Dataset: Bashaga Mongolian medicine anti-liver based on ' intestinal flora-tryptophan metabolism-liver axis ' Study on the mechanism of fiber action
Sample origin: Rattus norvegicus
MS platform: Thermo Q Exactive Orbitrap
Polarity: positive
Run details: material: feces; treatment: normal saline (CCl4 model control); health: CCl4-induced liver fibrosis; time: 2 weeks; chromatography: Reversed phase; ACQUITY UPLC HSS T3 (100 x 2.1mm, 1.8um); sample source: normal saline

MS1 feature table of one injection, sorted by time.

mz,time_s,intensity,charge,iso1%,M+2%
345.706,562,2.2e5,-,-,-
130.166,562,1.4e5,-,-,-
237.221,564,1.4e6,-,-,-
605.423,564,7.6e5,1,38,-
219.211,564,6.2e5,-,-,-
110.522,564,5.5e5,-,-,-
307.263,564,4.5e5,-,-,-
570.385,564,2.3e5,-,-,-
166.991,564,2.1e5,-,-,-
536.504,564,1.8e5,-,-,-
391.284,564,1.8e5,-,-,-
228.008,564,1.7e5,-,-,-
100.012,564,1.5e5,-,-,-
172.170,564,1.2e5,-,-,-
423.290,566,1.2e6,-,-,-
658.473,566,1.2e6,-,-,-
388.223,566,8.6e5,2,35,-
561.398,566,7.8e5,1,27,-
269.284,566,5.2e5,-,-,-
397.311,566,4.8e5,-,-,-
438.366,566,3.9e5,-,-,-
336.326,566,3.5e5,-,-,-
413.342,566,2.6e5,-,-,-
114.128,566,1.8e5,-,-,-
142.991,566,1.7e5,-,-,-
248.149,566,1.4e5,-,-,-
165.114,566,1.0e5,-,-,-
353.266,568,1.6e6,-,-,-
391.321,568,1.4e6,1,30,-
517.371,568,7.7e5,-,-,-
112.520,568,7.1e5,-,-,-
358.295,568,4.2e5,-,-,-
368.425,568,3.2e5,-,-,-
481.329,568,3.0e5,-,-,-
805.485,568,2.3e5,-,-,-
636.422,568,2.0e5,-,-,-
243.120,568,1.2e5,-,-,-
614.447,570,1.7e6,1,30,-
473.346,570,1.1e6,-,-,-
307.227,570,4.4e5,-,-,-
417.337,570,4.1e5,-,-,-
451.363,570,3.8e5,-,-,-
902.090,570,3.1e5,-,-,-
638.408,570,2.1e5,-,-,-
324.202,570,1.7e5,-,-,-
108.023,570,1.5e5,-,-,-
437.363,572,1.5e6,-,-,-
429.319,572,1.4e6,-,-,-
419.352,572,8.1e5,-,-,-
461.288,572,7.4e5,2,46,-
401.341,572,6.0e5,-,-,-
407.335,572,4.9e5,-,-,-
442.301,572,3.9e5,-,-,-
838.027,572,2.8e5,2,129,-
385.346,572,2.6e5,-,-,-
514.323,572,2.2e5,-,-,-
623.397,572,2.1e5,-,-,-
861.044,572,1.8e5,-,-,-
797.419,572,1.7e5,-,-,-
200.253,572,1.6e5,-,-,-
528.318,572,1.1e5,-,-,-
419.325,574,2.0e6,-,-,-
319.284,574,1.7e6,-,-,-
341.266,574,1.6e6,-,-,-
385.293,574,1.3e6,-,-,-
363.311,574,1.3e6,-,-,-
248.130,574,1.2e6,-,-,-
495.309,574,1.0e6,-,-,-
380.337,574,1.0e6,-,-,-
481.366,574,8.7e5,-,-,-
397.343,574,7.6e5,-,-,-
123.117,574,4.8e5,-,-,-
297.241,574,4.7e5,-,-,-
792.025,574,4.5e5,-,-,-
415.321,574,3.8e5,-,-,-
670.364,574,1.5e5,-,-,-
444.309,574,1.4e5,-,-,-
379.321,576,1.9e6,-,-,-
379.284,576,1.3e6,1,25,-
835.550,576,7.4e5,2,67,-
857.562,576,6.1e5,2,66,-
371.295,576,5.3e5,-,-,-
674.444,576,4.5e5,3,80,-
879.575,576,4.0e5,2,85,-
794.000,576,3.9e5,2,116,-
901.588,576,3.5e5,-,-,-
816.014,576,3.5e5,2,76,-
556.531,576,3.4e5,-,-,-
689.453,576,3.1e5,-,-,-
863.528,576,3.1e5,-,-,-
525.340,578,9.7e5,-,-,-
769.510,578,6.7e5,2,70,-
813.536,578,6.1e5,2,106,-
455.314,578,5.0e5,-,-,-
531.350,578,4.8e5,-,-,-
860.541,578,4.5e5,-,-,-
693.492,578,4.1e5,-,-,-
629.475,578,3.6e5,-,-,-
749.975,578,3.3e5,-,-,-
459.345,581,2.0e6,-,-,-
231.175,581,2.0e6,-,-,-
215.180,581,2.0e6,-,-,-
149.133,581,1.9e6,-,-,-
177.164,581,1.9e6,-,-,-
175.148,581,1.7e6,-,-,-
233.190,581,1.6e6,-,-,-
269.190,581,1.6e6,-,-,-
259.206,581,1.5e6,-,-,-
187.148,581,1.4e6,-,-,-
161.133,581,1.4e6,-,-,-
159.117,581,1.4e6,-,-,-
247.206,581,1.3e6,-,-,-
133.101,581,1.2e6,-,-,-
135.117,581,1.2e6,-,-,-
147.117,581,1.2e6,-,-,-
217.195,581,1.2e6,-,-,-
193.159,581,1.2e6,-,-,-
417.244,581,1.2e6,2,71,-
271.206,581,1.2e6,-,-,-
173.133,581,1.1e6,-,-,-
119.086,581,1.0e6,-,-,-
213.164,581,9.6e5,-,-,-
221.190,581,9.5e5,-,-,-
109.102,581,8.3e5,-,-,-
285.221,581,7.4e5,-,-,-
163.148,581,6.6e5,-,-,-
121.102,581,6.6e5,-,-,-
255.211,581,5.7e5,-,-,-
165.164,581,5.6e5,-,-,-
937.613,581,4.0e5,-,-,-
501.356,581,3.7e5,-,-,-
659.448,581,3.6e5,-,-,-
165.128,581,3.1e5,-,-,-
663.480,583,1.6e6,1,30,-
631.454,583,1.2e6,-,-,-
389.305,583,8.8e5,-,-,-
425.342,583,8.5e5,-,-,-
791.523,583,5.0e5,1,52,-
747.497,583,4.5e5,1,49,-
661.464,583,4.5e5,-,-,-
151.112,583,4.5e5,-,-,-
485.324,583,4.3e5,-,-,-
627.422,583,3.7e5,-,-,-
629.438,583,3.4e5,-,-,-
959.625,583,3.1e5,-,-,-
261.221,583,2.9e5,-,-,-
495.344,583,2.9e5,-,-,-
371.241,583,2.7e5,-,-,-
243.002,583,2.5e5,-,-,-
463.279,585,1.0e6,-,-,-
538.520,585,8.7e5,-,-,-
110.522,585,6.9e5,-,-,-
893.586,585,6.4e5,-,-,-
917.074,585,6.0e5,2,84,-
897.538,585,4.5e5,2,73,-
833.480,585,3.9e5,-,-,-
958.623,585,3.9e5,2,96,-
326.269,585,3.7e5,-,-,-
939.087,585,3.5e5,2,118,-
703.471,585,3.4e5,2,81,-
771.987,585,3.3e5,-,-,-
517.352,585,2.9e5,-,-,-
445.277,585,2.3e5,-,-,-
467.327,587,1.9e6,-,-,-
427.303,587,1.8e6,-,-,-
443.298,587,1.3e6,-,-,-
247.132,587,1.2e6,-,-,-
356.288,587,9.7e5,-,-,-
633.470,587,9.6e5,-,-,-
895.061,587,8.5e5,2,77,-
179.143,587,5.0e5,-,-,-
854.013,587,4.5e5,2,67,-
875.525,587,3.5e5,2,129,-
961.602,587,2.5e5,-,-,-
855.460,587,1.8e5,-,-,-
827.046,589,1.6e6,-,-,-
870.571,589,1.6e6,2,80,-
226.619,589,1.3e6,-,-,-
892.583,589,1.2e6,2,103,-
914.597,589,9.3e5,2,103,-
936.609,589,7.4e5,2,94,-
130.154,589,4.4e5,-,-,-
165.091,589,4.1e5,-,-,-
646.745,589,4.1e5,3,93,-
630.419,589,3.9e5,3,106,-
747.999,589,3.8e5,-,-,-
352.321,589,3.5e5,-,-,-
894.089,589,3.4e5,-,-,-
661.755,589,3.2e5,-,-,-
920.052,589,3.2e5,-,-,-
725.484,589,3.2e5,2,107,-
617.728,589,3.1e5,-,-,-
727.962,589,2.4e5,2,109,-
681.458,589,1.9e5,-,-,-
399.272,591,1.6e6,-,-,-
848.557,591,1.6e6,2,105,-
291.232,591,1.2e6,-,-,-
851.035,591,1.0e6,2,108,-
632.070,591,6.0e5,3,70,-
399.326,591,4.2e5,-,-,-
615.743,591,3.6e5,-,-,-
645.093,591,3.4e5,3,168,-
423.326,591,3.4e5,-,-,-
601.068,591,3.2e5,-,-,-
659.769,591,3.1e5,3,121,-
555.293,591,2.2e5,-,-,-
784.023,591,2.1e5,-,-,-
455.350,593,9.6e5,-,-,-
415.357,593,7.8e5,-,-,-
783.521,593,6.9e5,-,-,-
497.360,593,6.6e5,1,40,-
602.719,593,3.2e5,-,-,-
504.378,596,1.6e6,-,-,-
873.048,596,1.1e6,2,86,-
482.395,596,9.8e5,-,-,-
443.315,596,8.9e5,-,-,-
442.307,596,5.7e5,-,-,-
828.049,596,4.8e5,-,-,-
853.512,596,4.5e5,-,-,-
617.394,596,3.8e5,-,-,-
840.566,596,3.8e5,-,-,-
604.370,596,3.8e5,-,-,-
490.309,596,3.6e5,-,-,-
191.107,596,3.2e5,-,-,-
810.489,596,2.2e5,-,-,-
197.154,596,2.1e5,-,-,-
821.602,596,2.0e5,-,-,-
826.544,598,1.8e6,1,56,-
804.531,598,1.6e6,2,95,-
355.246,598,1.4e6,-,-,-
829.022,598,1.2e6,2,89,-
350.290,598,1.2e6,-,-,-
807.008,598,1.1e6,2,107,-
333.263,598,6.3e5,-,-,-
831.499,598,5.1e5,-,-,-
411.326,598,2.8e5,-,-,-
601.403,598,2.6e5,-,-,-
764.486,598,1.9e5,-,-,-
111.017,598,1.7e5,-,-,-
786.501,598,1.6e5,-,-,-
427.357,600,1.8e6,-,-,-
409.347,600,1.6e6,-,-,-
446.264,600,1.4e6,2,54,-
784.995,600,1.3e6,1,51,-
294.279,600,1.2e6,-,-,-
451.318,600,3.3e5,-,-,-
864.625,600,1.8e5,-,-,-
325.937,600,1.7e5,-,-,-
809.486,602,5.4e5,2,96,-
380.316,602,3.8e5,-,-,-
282.910,602,3.3e5,-,-,-
309.279,602,2.4e5,-,-,-
782.517,604,1.8e6,2,74,-
425.342,604,1.2e6,-,-,-
336.290,604,8.0e5,-,-,-
787.474,604,6.1e5,2,69,-
429.337,604,4.8e5,-,-,-
142.984,604,4.8e5,-,-,-
743.447,604,4.6e5,-,-,-
832.000,604,4.5e5,-,-,-
765.460,604,4.5e5,2,99,-
891.520,604,3.8e5,1,53,-
470.335,604,3.6e5,-,-,-
431.352,604,3.4e5,-,-,-
721.434,604,2.8e5,2,105,-
433.331,604,2.1e5,-,-,-
228.233,604,2.0e5,-,-,-
739.995,604,1.9e5,-,-,-
670.364,604,1.8e5,-,-,-
738.491,606,1.6e6,2,68,-
760.505,606,1.5e6,2,82,-
762.982,606,1.3e6,2,68,-
740.969,606,1.3e6,2,72,-
716.981,606,1.2e6,-,-,-
785.497,606,9.6e5,-,-,-
153.994,606,9.1e5,-,-,-
284.911,606,6.7e5,-,-,-
303.232,606,6.6e5,-,-,-
719.458,606,6.1e5,2,46,-
397.347,606,4.1e5,-,-,-
283.263,606,3.0e5,-,-,-
286.906,606,2.6e5,-,-,-
481.366,608,1.8e6,-,-,-
694.465,608,7.7e5,2,80,-
576.865,608,4.6e5,-,-,-
133.033,608,4.3e5,-,-,-
354.932,608,3.3e5,-,-,-
324.202,608,2.5e5,-,-,-
102.034,608,2.1e5,-,-,-
309.242,610,1.9e6,-,-,-
120.026,610,1.8e6,-,-,-
393.300,610,1.8e6,-,-,-
111.519,610,1.7e6,-,-,-
114.017,610,1.1e6,-,-,-
574.388,610,8.7e5,-,-,-
469.329,610,5.6e5,-,-,-
672.453,610,5.5e5,2,90,-
743.949,610,4.8e5,-,-,-
415.321,610,4.4e5,-,-,-
145.981,610,3.8e5,-,-,-
198.017,610,3.5e5,-,-,-
111.017,610,3.4e5,-,-,-
160.984,610,2.7e5,-,-,-
132.032,610,2.7e5,-,-,-
101.509,610,2.2e5,-,-,-
717.396,610,1.9e5,-,-,-
100.511,612,1.5e6,-,-,-
716.478,612,1.3e6,1,48,-
530.362,612,1.1e6,-,-,-
552.374,612,1.0e6,2,53,-
123.079,612,9.1e5,-,-,-
378.334,612,9.0e5,-,-,-
718.956,612,8.8e5,-,-,-
115.964,612,7.7e5,-,-,-
112.518,612,7.6e5,-,-,-
178.991,612,7.0e5,-,-,-
696.944,612,6.3e5,2,80,-
142.987,612,5.4e5,-,-,-
674.931,612,5.1e5,-,-,-
554.852,612,4.7e5,-,-,-
497.324,612,3.9e5,-,-,-
498.327,612,3.8e5,-,-,-
699.421,612,3.2e5,-,-,-
111.024,612,3.2e5,-,-,-
100.012,612,2.6e5,-,-,-
409.310,614,2.0e6,1,33,-
426.313,614,1.7e6,1,44,-
127.039,614,1.4e6,-,-,-
200.228,614,1.4e6,-,-,-
586.417,614,1.2e6,-,-,-
723.387,614,1.1e6,-,-,-
175.148,614,9.1e5,-,-,-
140.996,614,8.9e5,-,-,-
365.321,614,8.8e5,-,-,-
721.387,614,7.8e5,-,-,-
177.164,614,6.5e5,-,-,-
596.402,614,6.1e5,2,77,-
532.839,614,6.0e5,2,89,-
165.991,614,6.0e5,-,-,-
189.164,614,5.9e5,-,-,-
191.107,614,5.9e5,-,-,-
108.518,614,5.4e5,-,-,-
510.826,614,4.3e5,-,-,-
219.174,614,4.2e5,-,-,-
149.133,614,4.2e5,-,-,-
182.022,614,3.9e5,-,-,-
117.960,614,3.8e5,-,-,-
191.179,614,3.7e5,-,-,-
166.991,614,3.7e5,-,-,-
383.331,614,3.5e5,-,-,-
235.133,614,3.3e5,-,-,-
508.349,614,3.3e5,-,-,-
331.207,614,3.2e5,-,-,-
457.331,614,3.1e5,-,-,-
652.917,614,2.9e5,-,-,-
143.959,614,2.9e5,-,-,-
112.967,614,2.6e5,-,-,-
512.379,614,2.6e5,-,-,-
116.144,614,1.8e5,-,-,-
120.528,614,1.8e5,-,-,-
333.240,617,1.4e6,1,22,-
132.035,617,1.3e6,-,-,-
475.286,617,1.3e6,2,68,-
314.305,617,9.3e5,-,-,-
954.635,617,9.2e5,-,-,-
133.530,617,7.2e5,-,-,-
121.024,617,7.0e5,-,-,-
463.282,617,6.3e5,-,-,-
142.984,617,6.2e5,-,-,-
140.986,617,4.1e5,-,-,-
100.957,617,3.5e5,-,-,-
464.285,617,3.3e5,-,-,-
949.562,617,3.0e5,-,-,-
111.017,617,2.8e5,-,-,-
112.520,619,1.9e6,-,-,-
540.535,619,1.7e6,1,43,-
109.522,619,1.7e6,-,-,-
361.167,619,1.5e6,-,-,-
443.351,619,8.2e5,-,-,-
425.342,619,7.0e5,-,-,-
910.610,619,6.7e5,1,54,-
359.167,619,6.6e5,-,-,-
429.319,619,5.9e5,-,-,-
915.565,619,4.1e5,-,-,-
113.519,619,3.2e5,-,-,-
647.485,619,3.1e5,-,-,-
485.357,619,2.8e5,-,-,-
129.147,619,1.8e5,-,-,-
155.994,621,9.7e5,-,-,-
439.319,621,8.8e5,-,-,-
130.533,621,8.5e5,-,-,-
481.293,621,7.0e5,-,-,-
871.537,621,5.2e5,-,-,-
510.362,621,3.9e5,-,-,-
167.986,621,3.4e5,-,-,-
399.362,621,3.3e5,-,-,-
195.994,621,3.2e5,-,-,-
108.023,621,3.1e5,-,-,-
184.014,621,2.2e5,-,-,-
185.984,621,2.2e5,-,-,-
